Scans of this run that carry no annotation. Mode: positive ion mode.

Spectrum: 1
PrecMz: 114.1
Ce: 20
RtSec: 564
mass_to_charge: [68.1, 70.1]
height: [7, 100]

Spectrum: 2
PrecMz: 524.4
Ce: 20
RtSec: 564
mass_to_charge: [86.1, 104.1, 105.1, 116.1, 132.1, 184.1, 185.1, 258.1, 504.4, 506.4, 507.4, 522.4, 524.4]
height: [2, 45, 3, 1, 2, 48, 4, 1, 1, 5, 2, 16, 100]

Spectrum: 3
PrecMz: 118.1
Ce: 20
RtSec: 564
mass_to_charge: [70.1, 72.1, 73.1, 118.1]
height: [7, 100, 5, 3]

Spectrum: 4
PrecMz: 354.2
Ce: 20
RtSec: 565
mass_to_charge: [85.0, 86.1, 97.0, 103.1, 130.1, 132.1, 133.1, 144.1, 162.1, 180.1, 205.1, 223.1, 224.1, 225.1]
height: [10, 30, 8, 12, 7, 55, 6, 24, 11, 6, 7, 100, 10, 21]

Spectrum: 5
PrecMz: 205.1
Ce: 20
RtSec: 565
mass_to_charge: [74.0, 115.1, 117.1, 117.1, 118.1, 119.1, 130.1, 132.1, 142.1, 143.1, 144.1, 146.1, 147.1, 159.1, 170.1, 188.1, 189.1]
height: [7, 12, 5, 6, 74, 7, 8, 19, 11, 17, 28, 85, 8, 19, 10, 100, 12]

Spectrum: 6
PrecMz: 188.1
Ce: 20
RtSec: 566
mass_to_charge: [69.1, 84.1, 86.1, 91.1, 95.1, 115.1, 118.1, 126.1, 132.1, 142.1, 143.1, 144.1, 146.1, 186.1, 188.1]
height: [10, 49, 100, 13, 10, 17, 68, 32, 47, 13, 33, 25, 77, 29, 20]

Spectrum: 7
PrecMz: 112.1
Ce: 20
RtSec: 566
mass_to_charge: [68.1, 70.1]
height: [100, 52]

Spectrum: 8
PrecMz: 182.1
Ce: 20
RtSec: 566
mass_to_charge: [85.0, 91.1, 92.1, 95.1, 105.0, 107.1, 109.1, 118.1, 119.1, 120.1, 123.0, 124.1, 136.0, 136.1, 137.1, 147.0, 165.1, 166.1, 182.1, 182.1]
height: [3, 68, 4, 30, 3, 5, 3, 4, 41, 4, 44, 4, 7, 100, 9, 15, 23, 3, 3, 3]

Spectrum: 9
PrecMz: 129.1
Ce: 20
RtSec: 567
mass_to_charge: [69.1, 86.1]
height: [17, 100]

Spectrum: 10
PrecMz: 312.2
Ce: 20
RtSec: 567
mass_to_charge: [86.1, 87.1, 132.1, 133.1]
height: [58, 3, 100, 6]

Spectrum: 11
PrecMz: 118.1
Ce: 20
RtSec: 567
mass_to_charge: [72.1, 73.1]
height: [100, 5]

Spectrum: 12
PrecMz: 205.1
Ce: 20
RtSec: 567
mass_to_charge: [74.0, 91.1, 115.1, 117.1, 117.1, 118.1, 119.1, 130.1, 132.1, 133.1, 142.1, 143.1, 144.1, 145.1, 146.1, 147.1, 159.1, 160.1, 160.1, 170.1, 188.1, 189.1]
height: [5, 5, 9, 8, 6, 71, 7, 7, 25, 2, 13, 19, 33, 3, 90, 10, 20, 2, 3, 10, 100, 13]

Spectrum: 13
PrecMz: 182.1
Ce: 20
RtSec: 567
mass_to_charge: [77.0, 91.1, 92.1, 95.1, 103.1, 105.0, 107.1, 109.1, 118.1, 119.1, 120.1, 123.0, 124.1, 136.1, 137.1, 147.0, 165.1, 166.1]
height: [3, 69, 6, 33, 3, 3, 7, 3, 3, 39, 3, 55, 4, 100, 10, 13, 25, 4]

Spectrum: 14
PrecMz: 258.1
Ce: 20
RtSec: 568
mass_to_charge: [86.1, 99.0, 104.1, 105.1, 125.0, 166.1, 184.1, 258.1]
height: [21, 2, 100, 5, 28, 2, 13, 25]

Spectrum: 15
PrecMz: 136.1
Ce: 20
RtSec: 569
mass_to_charge: [65.0, 74.0, 86.1, 91.1, 92.1, 107.1, 118.1, 119.1, 120.1, 136.1]
height: [11, 3, 4, 100, 9, 21, 4, 26, 2, 26]

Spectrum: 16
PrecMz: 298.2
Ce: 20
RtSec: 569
mass_to_charge: [72.1, 73.1, 118.1, 119.1, 182.1]
height: [51, 2, 100, 5, 3]

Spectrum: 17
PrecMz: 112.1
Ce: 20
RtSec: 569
mass_to_charge: [68.1, 72.1]
height: [95, 100]

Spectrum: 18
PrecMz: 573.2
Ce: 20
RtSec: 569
mass_to_charge: [118.1, 188.1, 205.1, 206.1]
height: [17, 34, 100, 12]

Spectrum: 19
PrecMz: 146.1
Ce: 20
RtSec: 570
mass_to_charge: [65.0, 74.0, 82.1, 84.1, 85.0, 85.1, 91.1, 92.1, 97.0, 100.1, 102.1, 115.1, 117.1, 117.1, 118.1, 119.1, 119.1, 122.0, 143.1, 144.1, 146.1]
height: [12, 5, 6, 28, 13, 7, 96, 8, 5, 10, 5, 6, 20, 6, 100, 33, 8, 10, 5, 31, 16]

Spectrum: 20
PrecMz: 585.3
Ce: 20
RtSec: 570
mass_to_charge: [285.1, 287.1, 299.1, 568.3, 569.3, 585.3]
height: [12, 5, 13, 15, 5, 100]

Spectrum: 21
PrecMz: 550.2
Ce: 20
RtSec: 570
mass_to_charge: [118.1, 182.1, 205.1, 440.2]
height: [80, 100, 46, 49]

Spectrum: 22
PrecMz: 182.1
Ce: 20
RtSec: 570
mass_to_charge: [91.1, 92.1, 95.1, 107.1, 119.1, 120.1, 123.0, 124.1, 136.1, 137.1, 147.0, 165.1, 166.1, 182.1]
height: [41, 3, 16, 3, 32, 3, 49, 4, 100, 9, 13, 26, 3, 2]

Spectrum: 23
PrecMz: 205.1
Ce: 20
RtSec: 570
mass_to_charge: [74.0, 85.0, 86.0, 91.1, 115.1, 117.1, 117.1, 118.1, 119.1, 130.1, 132.1, 142.1, 143.1, 144.1, 145.1, 145.1, 146.1, 147.1, 159.1, 170.1, 188.1, 189.1]
height: [3, 100, 4, 4, 6, 4, 4, 59, 5, 8, 19, 9, 14, 26, 10, 3, 84, 7, 15, 8, 83, 11]

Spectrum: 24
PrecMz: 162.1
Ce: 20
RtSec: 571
mass_to_charge: [77.0, 85.0, 91.1, 95.1, 102.1, 103.0, 104.0, 105.0, 119.1, 123.0, 147.0, 162.1]
height: [1, 21, 2, 5, 21, 44, 2, 2, 3, 7, 1, 100]

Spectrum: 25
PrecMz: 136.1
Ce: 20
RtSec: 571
mass_to_charge: [65.0, 91.1, 92.1, 107.1, 118.1, 119.1, 136.1]
height: [7, 100, 8, 15, 3, 25, 21]

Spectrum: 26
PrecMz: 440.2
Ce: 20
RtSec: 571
mass_to_charge: [107.1, 133.1, 201.1, 202.1, 246.2, 247.2, 264.2, 422.2, 423.2, 424.2, 440.2, 440.2]
height: [3, 2, 8, 1, 3, 1, 2, 23, 7, 1, 1, 100]

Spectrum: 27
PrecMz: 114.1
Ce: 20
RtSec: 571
mass_to_charge: [70.1, 72.0, 72.1, 86.1, 89.0, 114.1]
height: [5, 4, 13, 15, 2, 100]

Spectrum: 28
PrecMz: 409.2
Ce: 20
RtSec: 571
mass_to_charge: [146.1, 159.1, 188.1, 189.1, 205.1, 206.1, 298.4]
height: [5, 3, 100, 12, 88, 12, 2]

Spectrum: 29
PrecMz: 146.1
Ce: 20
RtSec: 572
mass_to_charge: [64.9, 65.0, 69.0, 84.1, 85.0, 87.0, 91.1, 92.1, 97.0, 117.1, 117.1, 118.1, 119.1, 122.0, 124.0, 132.0, 134.0, 143.1, 144.1, 144.1, 146.1, 146.1]
height: [22, 14, 7, 11, 21, 47, 90, 7, 7, 22, 9, 100, 35, 54, 24, 17, 8, 8, 47, 12, 16, 45]

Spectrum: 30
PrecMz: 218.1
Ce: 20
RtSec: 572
mass_to_charge: [84.1, 85.0, 86.0, 114.1, 144.1, 159.1, 194.0, 196.0, 204.0, 218.1]
height: [2, 100, 4, 4, 2, 11, 7, 3, 3, 19]

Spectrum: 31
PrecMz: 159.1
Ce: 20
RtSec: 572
mass_to_charge: [85.0, 101.1, 102.1, 103.0, 159.1]
height: [53, 7, 50, 100, 2]

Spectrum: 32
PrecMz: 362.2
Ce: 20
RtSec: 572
mass_to_charge: [119.1, 123.0, 136.1, 137.1, 147.0, 165.1, 166.1, 182.1, 183.1, 286.3]
height: [3, 7, 40, 3, 4, 40, 5, 100, 10, 2]

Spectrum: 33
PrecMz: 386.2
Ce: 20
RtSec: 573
mass_to_charge: [146.1, 159.1, 182.1, 188.1, 189.1, 205.1, 206.1, 314.3]
height: [8, 4, 2, 100, 11, 83, 11, 15]

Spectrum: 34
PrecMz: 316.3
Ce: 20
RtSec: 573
mass_to_charge: [71.1, 84.1, 85.0, 86.0, 88.0, 88.1, 114.1, 115.1, 136.1, 202.2, 203.2, 204.1, 256.2, 256.3, 257.3, 296.3, 314.2, 314.3, 316.3]
height: [4, 4, 72, 3, 4, 4, 100, 4, 4, 11, 4, 3, 3, 15, 3, 4, 15, 52, 25]

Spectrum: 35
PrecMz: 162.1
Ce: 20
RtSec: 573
mass_to_charge: [83.1, 85.0, 101.1, 102.1, 103.0, 104.0, 123.0, 160.1, 162.1]
height: [1, 21, 3, 21, 47, 3, 2, 8, 100]

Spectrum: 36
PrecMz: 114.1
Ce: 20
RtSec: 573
mass_to_charge: [70.1, 72.0, 72.1, 74.1, 86.1, 114.1]
height: [1, 4, 1, 4, 20, 100]

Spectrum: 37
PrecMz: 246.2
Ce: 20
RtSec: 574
mass_to_charge: [67.1, 69.1, 70.1, 81.1, 82.1, 83.1, 85.0, 88.1, 89.1, 95.1, 97.1, 102.1, 106.1, 107.1, 124.1, 132.1, 184.2, 202.2, 226.2, 228.2, 229.2, 246.2]
height: [5, 1, 12, 11, 1, 1, 2, 22, 1, 1, 1, 6, 11, 1, 6, 1, 2, 1, 1, 18, 3, 100]

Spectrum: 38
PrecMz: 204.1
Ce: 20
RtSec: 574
mass_to_charge: [85.0, 86.0, 115.1, 118.1, 130.1, 132.1, 142.1, 143.1, 144.1, 144.1, 145.1, 146.1, 147.1, 159.1, 170.1, 188.1, 189.1, 204.1]
height: [100, 4, 2, 17, 3, 5, 3, 4, 8, 3, 8, 26, 2, 4, 3, 24, 4, 17]

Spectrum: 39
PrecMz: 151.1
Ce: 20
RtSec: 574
mass_to_charge: [76.1, 77.1]
height: [100, 3]

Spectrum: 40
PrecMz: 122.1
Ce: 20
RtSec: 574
mass_to_charge: [65.0, 66.0, 77.0, 79.1, 80.1, 81.1, 95.1, 105.0, 106.1, 107.1, 120.1, 122.1]
height: [2, 1, 2, 8, 1, 4, 3, 2, 6, 6, 1, 100]

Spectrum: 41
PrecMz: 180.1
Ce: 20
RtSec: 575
mass_to_charge: [69.0, 73.0, 76.1, 85.0, 91.1, 92.1, 95.1, 97.0, 103.1, 106.1, 107.1, 118.1, 119.1, 120.1, 123.0, 127.0, 136.1, 137.1, 145.1, 147.0, 165.1, 178.1]
height: [7, 3, 5, 22, 74, 4, 25, 7, 3, 4, 6, 3, 46, 4, 52, 4, 100, 7, 3, 11, 25, 4]

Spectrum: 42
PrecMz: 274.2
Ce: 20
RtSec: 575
mass_to_charge: [69.1, 70.1, 81.1, 83.1, 88.1, 95.1, 102.1, 106.1, 162.1, 163.1, 256.2, 257.2, 274.2, 274.3]
height: [5, 8, 4, 2, 20, 7, 7, 13, 23, 3, 17, 3, 100, 12]

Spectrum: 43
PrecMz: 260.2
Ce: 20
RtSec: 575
mass_to_charge: [69.1, 70.1, 81.1, 85.0, 86.1, 88.1, 95.1, 99.0, 102.1, 104.1, 105.1, 106.1, 125.0, 132.1, 166.1, 184.1, 242.2, 246.2, 258.1, 260.2]
height: [2, 7, 3, 2, 22, 9, 4, 3, 3, 100, 8, 6, 31, 2, 2, 12, 5, 4, 26, 35]

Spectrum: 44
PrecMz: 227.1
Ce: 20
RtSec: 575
mass_to_charge: [86.1, 114.1, 115.1]
height: [2, 100, 4]

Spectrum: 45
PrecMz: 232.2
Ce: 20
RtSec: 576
mass_to_charge: [67.1, 70.1, 85.0, 88.1, 100.1, 102.1, 106.1, 214.2, 230.1, 232.2]
height: [10, 18, 17, 27, 7, 8, 13, 16, 7, 100]

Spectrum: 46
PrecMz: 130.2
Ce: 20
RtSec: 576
mass_to_charge: [68.1, 69.1, 74.1, 83.1, 86.1, 86.1, 87.1, 87.1, 90.1, 114.1, 115.1, 130.2]
height: [12, 2, 4, 5, 18, 17, 7, 2, 100, 5, 3, 16]

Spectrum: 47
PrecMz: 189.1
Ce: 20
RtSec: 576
mass_to_charge: [76.1, 118.1, 143.1, 144.1, 146.1]
height: [100, 37, 12, 23, 41]

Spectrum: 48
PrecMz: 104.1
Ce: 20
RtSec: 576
mass_to_charge: [102.1, 104.1]
height: [2, 100]

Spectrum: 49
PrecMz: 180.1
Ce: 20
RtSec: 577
mass_to_charge: [69.0, 73.0, 85.0, 87.0, 91.1, 95.1, 97.0, 104.1, 119.1, 123.0, 127.0, 136.1, 137.1, 144.1, 145.1, 147.0, 162.1, 165.1, 178.1]
height: [22, 6, 78, 7, 100, 26, 24, 28, 60, 43, 15, 88, 8, 13, 9, 11, 8, 26, 10]

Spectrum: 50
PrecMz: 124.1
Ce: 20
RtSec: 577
mass_to_charge: [79.1, 83.1, 95.1, 122.1, 124.1]
height: [13, 31, 11, 81, 100]

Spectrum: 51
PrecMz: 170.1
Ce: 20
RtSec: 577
mass_to_charge: [68.1, 70.1, 111.1]
height: [36, 48, 100]

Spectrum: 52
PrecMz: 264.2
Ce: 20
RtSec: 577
mass_to_charge: [88.1, 90.1, 104.1, 132.1, 246.2, 246.2, 264.2, 264.2]
height: [3, 13, 6, 100, 4, 10, 3, 6]

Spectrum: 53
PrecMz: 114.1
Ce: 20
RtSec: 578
mass_to_charge: [70.1, 114.1]
height: [39, 100]

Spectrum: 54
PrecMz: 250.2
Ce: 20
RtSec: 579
mass_to_charge: [104.1]
height: [100]

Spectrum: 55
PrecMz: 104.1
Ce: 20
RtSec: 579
mass_to_charge: [104.1]
height: [100]

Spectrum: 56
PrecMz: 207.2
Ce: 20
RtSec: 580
mass_to_charge: [104.1, 105.1]
height: [100, 5]

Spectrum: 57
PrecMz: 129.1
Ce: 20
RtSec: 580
mass_to_charge: [68.1, 83.1, 86.1, 86.1, 90.1, 129.1]
height: [22, 63, 31, 11, 100, 9]

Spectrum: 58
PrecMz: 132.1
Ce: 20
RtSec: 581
mass_to_charge: [68.1, 86.1, 86.1, 87.1, 90.1, 91.1, 114.1, 132.1]
height: [11, 27, 10, 7, 100, 3, 4, 53]

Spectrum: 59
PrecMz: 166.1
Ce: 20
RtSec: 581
mass_to_charge: [74.0, 102.1, 120.1]
height: [100, 39, 56]

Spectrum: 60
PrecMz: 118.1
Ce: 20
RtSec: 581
mass_to_charge: [72.1]
height: [100]

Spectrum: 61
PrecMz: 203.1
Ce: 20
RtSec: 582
mass_to_charge: [81.1, 85.0, 95.1, 104.1, 118.1, 123.1, 141.1, 146.1, 151.1, 188.1]
height: [10, 12, 26, 100, 16, 36, 9, 15, 15, 17]

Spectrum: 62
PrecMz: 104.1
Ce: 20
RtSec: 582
mass_to_charge: [104.1]
height: [100]

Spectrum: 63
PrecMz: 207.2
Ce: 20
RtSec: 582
mass_to_charge: [104.1, 105.1]
height: [100, 5]

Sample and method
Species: Homo sapiens
MS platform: Bruker Impact II QqTOF
Sample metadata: material: serum; clinical group: compensated NAFLD-related cirrhosis; method: HILIC; SeQuant ZIC-pHILIC Column; Bruker Impact II QqTOF; chromatography: HILIC; SeQuant ZIC-pHILIC Column
Data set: Cirrhosis-related metabolomics study
Repository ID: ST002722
